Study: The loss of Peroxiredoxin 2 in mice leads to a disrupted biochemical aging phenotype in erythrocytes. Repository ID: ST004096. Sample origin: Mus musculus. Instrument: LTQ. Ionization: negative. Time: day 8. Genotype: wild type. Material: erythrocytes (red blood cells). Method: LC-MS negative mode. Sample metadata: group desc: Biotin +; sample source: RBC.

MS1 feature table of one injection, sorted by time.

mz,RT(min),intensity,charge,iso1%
363.3,3.19,1.3e3,-,-
373.3,3.19,1.1e3,-,-
237.1,3.21,9.5e2,-,-
462.2,3.22,9.3e3,1,37
396.1,3.22,1.1e3,-,-
418.7,3.23,1.2e3,-,-
156.3,3.24,2.1e3,-,-
286.6,3.24,1.7e3,-,-
282.4,3.24,1.5e3,-,-
266.3,3.24,1.4e3,-,-
692.3,3.24,9.6e2,-,-
196.2,3.25,1.7e3,-,-
691.4,3.25,1.2e3,-,-
120.3,3.25,2.6e3,-,-
385.1,3.25,1.4e3,-,-
218.2,3.25,9.6e2,-,-
418.1,3.26,1.8e3,-,-
356.6,3.26,1.5e3,-,-
265.1,3.26,1.4e3,-,-
298.5,3.26,9.7e2,-,-
363.3,3.27,1.1e3,-,-
197.0,3.28,5.5e3,-,-
202.3,3.28,3.0e3,-,-
274.9,3.28,1.4e3,-,-
332.7,3.28,1.1e3,-,-
456.1,3.28,1.1e3,1,49
194.2,3.28,1.8e3,-,-
352.7,3.28,1.2e3,-,-
258.6,3.28,1.1e3,-,-
482.8,3.28,9.9e2,-,-
356.2,3.28,9.7e2,-,-
419.1,3.28,9.7e2,-,-
240.1,3.30,2.8e3,-,-
267.1,3.30,1.4e3,-,-
540.0,3.31,9.6e2,-,-
373.1,3.32,2.3e3,-,-
250.2,3.32,1.4e3,-,-
526.1,3.32,1.4e3,1,39
273.0,3.32,1.3e3,-,-
303.2,3.32,1.2e3,-,-
353.1,3.32,1.1e3,-,-
476.2,3.32,9.7e2,-,-
735.5,3.32,1.3e3,-,-
439.8,3.32,1.0e3,-,-
361.0,3.33,1.2e3,-,-
315.1,3.33,1.0e3,-,-
563.8,3.33,9.7e2,-,-
503.2,3.33,9.5e2,-,-
243.0,3.34,5.8e3,-,-
466.9,3.34,1.4e3,-,-
339.0,3.34,1.1e3,1,34
293.0,3.34,9.7e2,-,-
269.2,3.35,5.7e3,1,27
120.3,3.35,2.8e3,-,-
271.2,3.35,2.8e3,-,-
372.7,3.35,1.8e3,-,-
329.4,3.35,1.5e3,-,-
418.9,3.36,1.2e3,-,-
385.0,3.36,1.2e3,-,-
427.5,3.36,1.2e3,-,-
224.2,3.36,1.1e3,-,-
208.1,3.37,5.0e3,-,-
209.1,3.37,2.3e3,-,-
204.2,3.37,9.8e2,-,-
253.3,3.38,4.0e3,-,-
356.9,3.38,1.6e3,-,-
421.2,3.38,1.1e3,-,-
344.8,3.38,1.2e3,-,-
432.7,3.38,9.8e2,-,-
142.2,3.39,2.8e3,-,-
430.2,3.39,1.6e3,-,-
472.3,3.40,1.0e3,-,-
458.8,3.41,1.4e3,-,-
524.5,3.41,1.4e3,-,-
477.0,3.41,1.0e3,-,-
258.6,3.41,9.5e2,-,-
208.1,3.42,4.2e3,-,-
232.1,3.42,1.5e3,-,-
396.5,3.42,1.5e3,-,-
313.2,3.42,2.2e3,-,-
273.0,3.42,1.6e3,-,-
314.2,3.42,1.5e3,-,-
378.8,3.42,1.0e3,-,-
344.4,3.42,1.0e3,-,-
460.0,3.43,1.8e3,-,-
286.6,3.43,1.5e3,-,-
350.2,3.43,1.2e3,-,-
392.7,3.43,1.2e3,-,-
417.1,3.44,1.7e3,-,-
363.1,3.44,1.0e3,-,-
325.1,3.44,1.0e3,-,-
156.4,3.45,2.0e3,-,-
224.1,3.45,1.3e3,-,-
240.2,3.45,1.3e3,-,-
432.2,3.45,6.5e3,-,-
454.1,3.45,1.2e3,-,-
303.2,3.45,1.0e3,-,-
468.9,3.45,9.8e2,-,-
400.9,3.46,1.3e3,-,-
286.9,3.46,1.2e3,-,-
